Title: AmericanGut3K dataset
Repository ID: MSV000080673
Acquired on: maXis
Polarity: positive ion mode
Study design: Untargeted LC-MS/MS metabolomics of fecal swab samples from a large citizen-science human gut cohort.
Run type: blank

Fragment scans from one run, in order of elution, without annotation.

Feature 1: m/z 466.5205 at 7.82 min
mz | Abundance
--- | ---
464.441 | 5417
464.357 | 4375
463.399 | 3750
449.316 | 6042
382.903 | 4167
301.054 | 10000
268.002 | 3542
239.146 | 5208
225.042 | 3750
177.158 | 5000
176.112 | 5833
167.055 | 3958
147.117 | 4583
138.908 | 3958
113.094 | 6250
85.100 | 5625

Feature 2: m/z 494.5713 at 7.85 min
mz | Abundance
--- | ---
494.567 | 10000
492.554 | 972
490.773 | 511
490.445 | 409
413.329 | 486
272.810 | 690
270.321 | 640
269.031 | 870
212.238 | 640
195.126 | 486
189.163 | 640

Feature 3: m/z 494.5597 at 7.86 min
mz | Abundance
--- | ---
494.562 | 10000
439.978 | 708
433.227 | 531
247.095 | 649
230.248 | 708
178.117 | 826
137.026 | 620
85.099 | 1003

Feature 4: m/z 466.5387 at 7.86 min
mz | Abundance
--- | ---
466.535 | 10000
386.844 | 525
342.285 | 394
325.285 | 394
288.124 | 591
283.153 | 525
253.075 | 547
250.103 | 569
219.105 | 372
212.231 | 503
210.013 | 569
163.154 | 569

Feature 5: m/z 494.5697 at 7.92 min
mz | Abundance
--- | ---
494.564 | 10000
492.565 | 618
469.361 | 823
457.344 | 500
437.848 | 559
337.159 | 471
283.180 | 1294
219.136 | 588
168.920 | 559
98.984 | 529

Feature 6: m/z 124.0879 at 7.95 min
mz | Abundance
--- | ---
124.086 | 10000
83.061 | 1436

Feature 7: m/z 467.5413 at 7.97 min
mz | Abundance
--- | ---
467.539 | 10000
465.382 | 2425
443.339 | 3335
438.467 | 2526
375.217 | 1718
367.270 | 2425
330.699 | 3132
298.081 | 1920
295.168 | 2020
291.143 | 1920
283.181 | 2121
270.283 | 1718
240.206 | 3132
217.856 | 2020
217.193 | 2627
213.058 | 2121
203.183 | 2222
173.134 | 2728
137.130 | 3436
126.020 | 3335

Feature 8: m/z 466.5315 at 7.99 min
mz | Abundance
--- | ---
466.532 | 10000
464.520 | 470
464.199 | 442
423.204 | 829
400.262 | 580
341.278 | 497
315.810 | 663
300.138 | 635
288.130 | 718
269.012 | 773
239.150 | 470
171.114 | 856
145.105 | 746
137.134 | 1050
133.104 | 497
97.102 | 801
75.043 | 580

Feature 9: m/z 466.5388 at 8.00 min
mz | Abundance
--- | ---
466.533 | 10000
464.456 | 547
323.272 | 663
319.070 | 807
302.212 | 864
285.802 | 490
259.246 | 663
242.245 | 922
227.183 | 692
225.046 | 1124
223.068 | 864
177.115 | 634
126.024 | 2566
121.100 | 922
89.061 | 864
83.086 | 778

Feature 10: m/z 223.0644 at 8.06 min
mz | Abundance
--- | ---
223.062 | 8252
209.012 | 6626
207.037 | 4563
200.975 | 3687
194.962 | 1250
177.952 | 1562
165.163 | 1312
156.978 | 1250
155.977 | 10000
129.947 | 1438
116.951 | 1375
112.957 | 1125

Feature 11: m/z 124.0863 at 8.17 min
mz | Abundance
--- | ---
124.088 | 10000
124.046 | 1500
123.090 | 1975

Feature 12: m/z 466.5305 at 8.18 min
mz | Abundance
--- | ---
466.535 | 10000
464.252 | 458
464.131 | 435
463.295 | 412
353.168 | 824
331.179 | 366
278.153 | 732
243.294 | 366
224.059 | 366
223.067 | 435
217.147 | 526
213.143 | 595
207.032 | 641
177.168 | 663
154.052 | 526
133.087 | 1418

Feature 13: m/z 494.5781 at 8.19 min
mz | Abundance
--- | ---
490.566 | 6216
490.426 | 5675
487.400 | 6216
472.307 | 4596
453.326 | 5945
437.375 | 10000
436.281 | 5945
426.752 | 7027
405.195 | 7027
363.165 | 6216
291.220 | 7835
232.214 | 6486
195.129 | 8377
118.094 | 6486

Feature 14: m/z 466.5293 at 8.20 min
mz | Abundance
--- | ---
466.536 | 10000
428.838 | 518
373.088 | 692
324.241 | 543
316.098 | 543
298.946 | 839
285.033 | 864
282.059 | 642
227.201 | 692
189.078 | 988
135.116 | 593
126.026 | 617
97.067 | 617

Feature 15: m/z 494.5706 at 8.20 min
mz | Abundance
--- | ---
494.568 | 10000
475.443 | 376
453.275 | 306
420.467 | 223
419.252 | 334
402.190 | 348
365.750 | 279
267.164 | 293
242.278 | 265
232.167 | 306
229.060 | 599
228.980 | 306
180.907 | 320
155.012 | 376
98.984 | 1044

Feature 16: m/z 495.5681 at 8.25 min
mz | Abundance
--- | ---
495.569 | 10000
493.583 | 634
493.544 | 1338
493.402 | 810
471.310 | 1303
450.026 | 916
375.304 | 598
327.010 | 810
324.651 | 1127
244.184 | 950
244.131 | 1303
187.003 | 739
175.141 | 774
143.073 | 986
131.111 | 774
98.986 | 1832
79.023 | 1092

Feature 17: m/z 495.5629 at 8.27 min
mz | Abundance
--- | ---
481.367 | 5081
475.390 | 3969
457.343 | 9521
435.308 | 2857
365.261 | 3651
271.263 | 3969
223.148 | 3334
217.148 | 3015
175.121 | 4444
157.118 | 3176
146.116 | 4761
135.116 | 3809
117.092 | 10000
98.982 | 4761

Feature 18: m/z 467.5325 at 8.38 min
mz | Abundance
--- | ---
467.539 | 10000
465.318 | 875
465.228 | 1041
402.744 | 1208
384.134 | 1375
347.221 | 791
341.282 | 1792
323.275 | 2000
313.267 | 667
303.148 | 1041
276.123 | 708
226.043 | 1292
208.070 | 875
177.134 | 708
163.149 | 750
162.121 | 958
162.102 | 1166
150.131 | 791
126.022 | 1125
123.119 | 2291
121.100 | 1375
109.101 | 1458

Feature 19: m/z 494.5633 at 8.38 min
mz | Abundance
--- | ---
494.566 | 10000
492.547 | 289
492.452 | 340
492.320 | 323
476.394 | 510
475.300 | 374
465.374 | 391
397.716 | 681
365.712 | 408
328.819 | 425
286.057 | 408
243.093 | 408
242.284 | 459
226.869 | 459
179.185 | 561
157.121 | 391
155.067 | 408
133.086 | 391
116.078 | 663
111.081 | 289
108.045 | 527

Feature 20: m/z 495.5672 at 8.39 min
mz | Abundance
--- | ---
495.572 | 10000
493.222 | 2037
475.392 | 1019
465.375 | 741
458.101 | 879
457.325 | 1666
446.814 | 972
305.088 | 2315
272.927 | 1065
265.787 | 787
256.156 | 1481
236.164 | 879
229.043 | 1111
218.869 | 833
211.185 | 1343
203.019 | 2176
139.111 | 1157
133.082 | 1019

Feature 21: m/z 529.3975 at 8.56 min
mz | Abundance
--- | ---
526.397 | 842
510.408 | 906
425.296 | 777
406.840 | 1036
389.292 | 809
380.336 | 712
348.248 | 647
243.120 | 712
235.049 | 939
234.181 | 777
233.170 | 1877
191.129 | 939
175.133 | 10000
147.115 | 1456
146.108 | 2297
137.106 | 971
117.091 | 8350
116.983 | 615
115.073 | 906
87.044 | 906
83.087 | 809
77.062 | 679

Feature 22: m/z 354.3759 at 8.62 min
mz | Abundance
--- | ---
354.375 | 10000
322.804 | 1158
308.904 | 701
284.296 | 1189
189.165 | 671
179.180 | 975
155.029 | 610
149.135 | 975
126.139 | 732

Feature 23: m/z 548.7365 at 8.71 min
mz | Abundance
--- | ---
545.397 | 1415
545.369 | 1190
531.080 | 771
469.027 | 933
418.966 | 964
393.094 | 771
359.155 | 836
349.254 | 1704
309.226 | 804
307.715 | 804
302.109 | 1061
296.268 | 1158
264.268 | 836
233.169 | 1447
175.133 | 6528
170.014 | 836
169.093 | 868
166.132 | 1576
141.095 | 933
117.091 | 10000
100.080 | 804
90.978 | 836

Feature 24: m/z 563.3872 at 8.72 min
mz | Abundance
--- | ---
563.381 | 3999
561.365 | 4390
561.320 | 10000
560.530 | 2722
560.379 | 2834
497.312 | 1833
434.086 | 1833
327.341 | 3611
310.308 | 8223
309.321 | 1945
283.295 | 1888
283.253 | 1722
282.279 | 4055
251.148 | 1777
175.131 | 2612
165.903 | 2111
137.107 | 2444
117.089 | 4612
115.073 | 1833
99.082 | 2778
87.047 | 2834
81.032 | 4333

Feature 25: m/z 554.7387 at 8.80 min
mz | Abundance
--- | ---
530.334 | 1216
444.270 | 1081
349.266 | 1621
331.219 | 980
313.202 | 1250
309.199 | 1149
291.219 | 1182
273.186 | 1892
255.225 | 1014
244.165 | 1824
233.174 | 1487
215.810 | 1418
215.146 | 2365
186.123 | 2230
186.102 | 1014
166.132 | 1588
158.090 | 1182
146.113 | 1351
118.099 | 1081
117.092 | 10000
99.082 | 1182
81.030 | 3647

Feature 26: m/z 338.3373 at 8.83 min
mz | Abundance
--- | ---
336.294 | 4118
322.314 | 5294
321.308 | 7057
303.306 | 4509
297.189 | 5488
254.251 | 6470
214.170 | 3136
212.202 | 4509
191.084 | 6272
184.161 | 6272
167.144 | 10000
165.093 | 5685
149.136 | 6075
147.116 | 3333
125.097 | 5882
115.089 | 5294
111.119 | 5685

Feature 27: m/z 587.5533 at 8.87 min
mz | Abundance
--- | ---
587.551 | 10000
585.476 | 817
584.422 | 515
558.012 | 888
557.951 | 604
545.371 | 515
540.168 | 515
495.994 | 409
477.934 | 693
360.964 | 409
319.196 | 426
313.253 | 657
302.167 | 622
244.163 | 497
212.989 | 622
200.135 | 426
187.061 | 426
174.067 | 497
137.103 | 515
117.087 | 1296
95.083 | 462
87.041 | 853

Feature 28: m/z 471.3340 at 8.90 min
mz | Abundance
--- | ---
471.327 | 10000
469.383 | 844
469.292 | 714
468.537 | 2208
437.402 | 617
428.084 | 617
373.204 | 1201
361.203 | 617
261.169 | 682
251.185 | 746
233.148 | 682
212.235 | 649
175.136 | 519
159.098 | 714
89.061 | 1234

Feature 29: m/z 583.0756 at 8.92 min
mz | Abundance
--- | ---
581.379 | 2179
568.374 | 2372
563.543 | 2115
446.247 | 2435
429.099 | 2115
389.248 | 2629
378.264 | 2244
331.736 | 2179
324.276 | 2372
299.304 | 2629
282.285 | 6797
280.275 | 6216
273.190 | 2500
247.829 | 2051
244.168 | 4358
228.814 | 2500
215.148 | 2372
186.128 | 2372
175.132 | 7373
117.090 | 10000
115.074 | 3206
99.079 | 2372

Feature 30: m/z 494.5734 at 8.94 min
mz | Abundance
--- | ---
494.567 | 10000
493.066 | 289
471.219 | 244
435.343 | 200
367.684 | 211
339.827 | 244
311.171 | 189
298.314 | 366
283.172 | 211
280.258 | 311
267.171 | 544
242.287 | 311
197.201 | 211
171.013 | 466
162.131 | 244
157.123 | 322
149.125 | 322
116.995 | 355
100.990 | 222
98.984 | 1032
98.967 | 322
88.053 | 433

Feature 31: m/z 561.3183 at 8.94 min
mz | Abundance
--- | ---
561.323 | 461
559.518 | 160
559.380 | 529
327.337 | 1528
327.295 | 179
311.318 | 480
310.899 | 109
310.311 | 10000
310.261 | 225
309.326 | 1202
308.986 | 119
299.308 | 1680
295.149 | 117
283.282 | 499
282.280 | 9429
281.297 | 1318

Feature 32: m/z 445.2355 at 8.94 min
mz | Abundance
--- | ---
445.239 | 10000
443.424 | 1122
443.382 | 801
443.331 | 2820
443.298 | 1699
433.169 | 705
427.212 | 673
399.220 | 673
380.780 | 705
377.051 | 1475
357.932 | 577
343.148 | 737
342.198 | 833
285.011 | 769
209.234 | 930
177.035 | 1250
150.138 | 961
149.129 | 577
139.071 | 609
119.086 | 961
109.107 | 833
95.088 | 577

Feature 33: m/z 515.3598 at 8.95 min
mz | Abundance
--- | ---
515.356 | 10000
513.443 | 623
513.348 | 542
512.498 | 813
512.416 | 515
503.131 | 1138
498.661 | 488
498.228 | 596
497.147 | 542
393.293 | 677
327.049 | 759
311.233 | 759
308.131 | 488
283.253 | 515
231.162 | 786
223.067 | 704
199.186 | 732
101.059 | 651
99.082 | 759
98.985 | 2168
95.084 | 461
84.043 | 515

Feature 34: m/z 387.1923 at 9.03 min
mz | Abundance
--- | ---
385.258 | 10000
367.216 | 2331
361.075 | 1654
348.262 | 1729
339.343 | 1880
310.804 | 1880
304.308 | 1203
283.261 | 1729
265.215 | 2105
256.103 | 1203
247.020 | 1579
209.010 | 2030
203.137 | 1880
185.132 | 2256
150.036 | 1804

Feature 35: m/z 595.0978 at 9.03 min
mz | Abundance
--- | ---
571.400 | 1006
535.405 | 1447
447.820 | 1100
389.267 | 1006
338.761 | 1572
328.759 | 1415
327.334 | 1100
313.327 | 1006
312.331 | 1257
311.312 | 3113
310.310 | 10000
309.322 | 2578
300.061 | 1321
282.287 | 1006
243.259 | 1038
221.155 | 1226
215.144 | 1038
186.127 | 1226
186.021 | 1100
177.111 | 1163
175.135 | 3301
87.044 | 1918

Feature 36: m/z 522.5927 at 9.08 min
mz | Abundance
--- | ---
522.596 | 10000
508.178 | 746
502.476 | 693
495.053 | 1173
418.985 | 826
416.056 | 640
403.280 | 613
301.273 | 693
300.059 | 720
293.850 | 906
290.831 | 960
271.130 | 587
264.263 | 560
225.041 | 1067
208.884 | 560
191.904 | 667
190.904 | 587
172.108 | 667
163.902 | 613
163.145 | 773
98.981 | 906
89.059 | 853

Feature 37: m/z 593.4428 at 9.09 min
mz | Abundance
--- | ---
590.423 | 1030
447.298 | 1206
385.234 | 1080
355.063 | 1583
327.334 | 1005
311.304 | 2211
310.310 | 3442
291.216 | 3091
283.262 | 1733
244.170 | 1080
233.173 | 1959
215.145 | 1130
201.801 | 1105
186.123 | 3594
177.117 | 1306
175.134 | 7637
157.122 | 1332
137.099 | 1005
130.107 | 980
117.091 | 10000
87.044 | 3845
81.031 | 1482

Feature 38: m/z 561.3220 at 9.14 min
mz | Abundance
--- | ---
561.319 | 6226
559.380 | 4519
441.288 | 550
357.142 | 570
327.341 | 1493
311.314 | 943
310.311 | 6147
309.327 | 2161
308.836 | 550
303.228 | 530
300.845 | 511
299.311 | 668
291.827 | 550
282.280 | 10000
281.296 | 1277
255.227 | 491
187.191 | 530
118.087 | 511
117.095 | 550
93.069 | 471
90.978 | 530
87.046 | 511

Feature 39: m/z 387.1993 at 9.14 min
mz | Abundance
--- | ---
387.200 | 10000
385.295 | 1440
385.255 | 3047
384.964 | 526
371.232 | 665
367.353 | 1219
357.314 | 748
341.199 | 1191
300.156 | 942
225.049 | 499
211.202 | 748
139.073 | 471
122.103 | 582
118.086 | 554

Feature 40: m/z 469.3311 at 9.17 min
mz | Abundance
--- | ---
467.535 | 5776
467.291 | 583
467.247 | 382
466.534 | 10000
466.395 | 382
466.276 | 503
466.226 | 523
453.198 | 483
449.225 | 523
428.124 | 463
353.281 | 403
353.161 | 865
267.141 | 765
250.183 | 624
214.254 | 644
205.188 | 362
165.126 | 543
154.103 | 1026
133.088 | 624
123.084 | 563
101.061 | 362
96.921 | 503

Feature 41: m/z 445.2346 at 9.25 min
mz | Abundance
--- | ---
443.340 | 10000
443.298 | 4309
442.191 | 977
431.123 | 1206
429.020 | 1321
400.256 | 1091
399.237 | 1206
358.094 | 1378
341.199 | 2126
303.141 | 977
263.145 | 1206
254.139 | 919
243.103 | 1781
225.047 | 1437
203.181 | 1437
201.129 | 2126
189.160 | 1551
179.123 | 977
162.906 | 1551
145.102 | 1264
118.090 | 2240
87.045 | 1551

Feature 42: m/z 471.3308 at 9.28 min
mz | Abundance
--- | ---
471.331 | 10000
469.430 | 581
469.338 | 454
469.310 | 435
468.547 | 581
468.415 | 762
468.365 | 853
468.330 | 563
468.263 | 526
456.381 | 363
427.256 | 399
423.333 | 544
363.170 | 327
329.829 | 526
301.002 | 363
251.081 | 508
251.043 | 363
247.068 | 417
171.011 | 381
125.115 | 454

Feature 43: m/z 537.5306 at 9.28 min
mz | Abundance
--- | ---
537.535 | 6709
535.349 | 1163
534.959 | 806
506.074 | 739
433.823 | 604
372.096 | 582
308.811 | 760
299.308 | 1298
284.297 | 649
283.285 | 1879
282.279 | 10000
281.293 | 693
270.314 | 693
226.020 | 716
203.188 | 1052
196.070 | 626
155.946 | 716
151.000 | 760
137.139 | 872
128.056 | 895
101.061 | 739
87.044 | 895

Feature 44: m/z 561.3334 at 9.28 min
mz | Abundance
--- | ---
559.509 | 1411
559.381 | 10000
559.045 | 779
558.406 | 925
546.341 | 803
515.309 | 1313
503.417 | 754
392.256 | 706
379.274 | 730
310.312 | 7251
282.278 | 8882
281.746 | 803
245.228 | 974
243.177 | 779
233.172 | 1289
227.100 | 851
204.154 | 632
190.896 | 657
135.112 | 657
125.093 | 706
98.983 | 681
84.046 | 803

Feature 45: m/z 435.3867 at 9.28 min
mz | Abundance
--- | ---
433.365 | 235
433.256 | 123
431.342 | 161
312.289 | 161
284.270 | 118
267.182 | 102
233.162 | 128
135.080 | 123
121.100 | 123
116.995 | 1177
109.102 | 107
98.984 | 10000
98.961 | 187

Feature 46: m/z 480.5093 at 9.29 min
mz | Abundance
--- | ---
480.515 | 10000
477.403 | 557
442.669 | 785
282.282 | 1494
256.267 | 658
243.094 | 962
228.143 | 886
207.124 | 557
168.027 | 532
159.999 | 633
123.082 | 481
98.986 | 608
87.043 | 759

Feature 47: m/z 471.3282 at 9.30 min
mz | Abundance
--- | ---
471.332 | 10000
469.420 | 1050
469.341 | 499
469.308 | 630
468.540 | 787
468.403 | 840
468.362 | 709
383.253 | 604
361.198 | 499
349.263 | 761
319.130 | 682
126.021 | 787
87.045 | 761

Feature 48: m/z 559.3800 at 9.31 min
mz | Abundance
--- | ---
559.384 | 10000
557.358 | 769
556.425 | 667
556.396 | 641
544.554 | 923
536.533 | 718
516.329 | 718
512.366 | 846
401.209 | 692
377.351 | 615
357.061 | 718
319.261 | 692
315.144 | 846
296.973 | 615
281.295 | 615
257.264 | 795
206.140 | 769
177.111 | 590
158.968 | 641
135.115 | 769
125.132 | 615
124.085 | 615

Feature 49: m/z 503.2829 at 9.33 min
mz | Abundance
--- | ---
503.280 | 10000
501.516 | 920
501.349 | 3467
501.293 | 706
458.287 | 1257
457.278 | 951
414.227 | 583
413.293 | 767
381.170 | 859
331.218 | 828
329.783 | 828
303.086 | 951
247.154 | 859
242.111 | 583
233.191 | 675
223.221 | 828
175.021 | 859
137.101 | 798
123.075 | 767
118.090 | 736
87.046 | 706
84.046 | 675

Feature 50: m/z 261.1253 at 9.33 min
mz | Abundance
--- | ---
261.129 | 10000
247.085 | 614
231.024 | 563
217.084 | 588
202.970 | 614
189.133 | 640
183.888 | 511
156.103 | 435
148.081 | 461

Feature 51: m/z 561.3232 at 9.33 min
mz | Abundance
--- | ---
561.330 | 9434
559.518 | 1305
559.382 | 9976
559.260 | 813
544.432 | 690
541.425 | 1010
533.313 | 739
515.322 | 1281
473.280 | 714
457.283 | 1158
327.341 | 862
311.307 | 616
310.308 | 10000
309.333 | 640
282.278 | 5938
281.299 | 566
262.174 | 1232
241.104 | 640
179.096 | 837
172.816 | 813
157.086 | 764
124.087 | 690

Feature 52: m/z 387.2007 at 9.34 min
mz | Abundance
--- | ---
387.201 | 10000
385.357 | 716
385.252 | 1975
371.219 | 568
341.187 | 2222
339.320 | 543
316.879 | 543
299.077 | 790
287.168 | 518
283.146 | 988
227.111 | 543
225.113 | 543
171.116 | 395
123.075 | 765

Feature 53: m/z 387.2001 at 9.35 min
mz | Abundance
--- | ---
387.204 | 10000
385.248 | 4170
372.795 | 463
372.033 | 872
341.200 | 927
338.340 | 436
295.036 | 599
239.145 | 845
205.133 | 654
119.974 | 735
82.946 | 518

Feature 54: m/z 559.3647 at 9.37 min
mz | Abundance
--- | ---
557.369 | 10000
556.376 | 4315
540.352 | 5295
516.318 | 3725
515.312 | 8828
513.374 | 4119
469.314 | 4315
458.285 | 3531
430.164 | 3334
335.229 | 6865
319.263 | 7451
308.835 | 3334
302.302 | 3725
298.905 | 3334
297.293 | 4512
283.261 | 3725
277.216 | 6275
209.152 | 4315
187.144 | 4705
119.087 | 9213
98.987 | 6865
87.043 | 5688

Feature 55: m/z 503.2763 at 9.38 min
mz | Abundance
--- | ---
503.280 | 10000
501.372 | 1373
501.334 | 757
484.358 | 387
483.349 | 458
481.796 | 370
460.971 | 387
458.284 | 458
454.424 | 405
434.812 | 352
422.827 | 458
404.793 | 458
400.797 | 352
393.342 | 440
391.136 | 458
387.219 | 387
359.202 | 405
355.004 | 528
325.164 | 546
233.175 | 792
89.060 | 598
87.045 | 475

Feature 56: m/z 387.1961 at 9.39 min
mz | Abundance
--- | ---
387.200 | 10000
385.357 | 1241
385.259 | 1133
385.223 | 684
368.115 | 342
341.174 | 648
340.338 | 594
299.066 | 468
283.273 | 342
277.220 | 450
144.015 | 288
142.100 | 450
136.035 | 324
129.068 | 504
109.062 | 342
107.968 | 342

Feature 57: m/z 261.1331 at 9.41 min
mz | Abundance
--- | ---
244.110 | 4001
234.140 | 3777
229.149 | 5778
220.171 | 10000
219.125 | 6221
203.153 | 4667

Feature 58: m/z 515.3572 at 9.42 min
mz | Abundance
--- | ---
515.354 | 10000
513.503 | 753
513.350 | 2257
512.507 | 1129
512.436 | 878
497.245 | 564
473.285 | 1191
465.387 | 1254
459.309 | 690
364.186 | 1097
329.181 | 972
286.021 | 690
281.836 | 1097
267.173 | 815
181.877 | 941
172.084 | 784
168.916 | 753
150.022 | 721
137.007 | 596
98.980 | 1097

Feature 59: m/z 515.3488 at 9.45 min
mz | Abundance
--- | ---
515.355 | 10000
513.337 | 845
512.506 | 1171
512.454 | 499
512.425 | 384
495.229 | 403
461.241 | 384
453.289 | 461
450.452 | 442
442.317 | 422
390.750 | 403
349.196 | 384
327.847 | 576
292.217 | 595
275.209 | 499
256.267 | 403
221.223 | 442
220.099 | 365
206.112 | 614
190.911 | 710
188.916 | 614
84.045 | 576

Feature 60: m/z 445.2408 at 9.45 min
mz | Abundance
--- | ---
445.238 | 10000
443.336 | 1837
442.436 | 620
441.414 | 1050
426.089 | 597
424.917 | 740
399.241 | 1217
399.205 | 382
341.189 | 1169
327.218 | 501
299.162 | 597
207.032 | 453
191.109 | 406
179.995 | 620
175.057 | 430
107.966 | 1384
89.055 | 573

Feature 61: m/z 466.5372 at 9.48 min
mz | Abundance
--- | ---
466.535 | 10000
464.358 | 361
463.299 | 333
443.187 | 264
431.246 | 347
428.985 | 458
421.359 | 278
421.272 | 292
414.138 | 278
368.169 | 333
332.218 | 264
275.108 | 264
270.316 | 250
267.147 | 375
242.279 | 722
239.141 | 528
215.026 | 333
151.099 | 444
133.088 | 278
99.116 | 389
90.977 | 320
84.045 | 389

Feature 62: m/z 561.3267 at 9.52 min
mz | Abundance
--- | ---
561.327 | 8955
559.527 | 1461
559.379 | 10000
558.884 | 522
558.455 | 647
546.319 | 668
543.354 | 543
536.887 | 543
516.318 | 522
515.322 | 1399
501.822 | 584
310.783 | 543
310.314 | 3132
308.987 | 543
282.280 | 1461
281.290 | 564
267.173 | 564
261.222 | 668
252.048 | 564
230.143 | 584
124.089 | 1169
87.046 | 731

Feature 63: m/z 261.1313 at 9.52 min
mz | Abundance
--- | ---
261.131 | 10000
245.075 | 777
84.601 | 1418
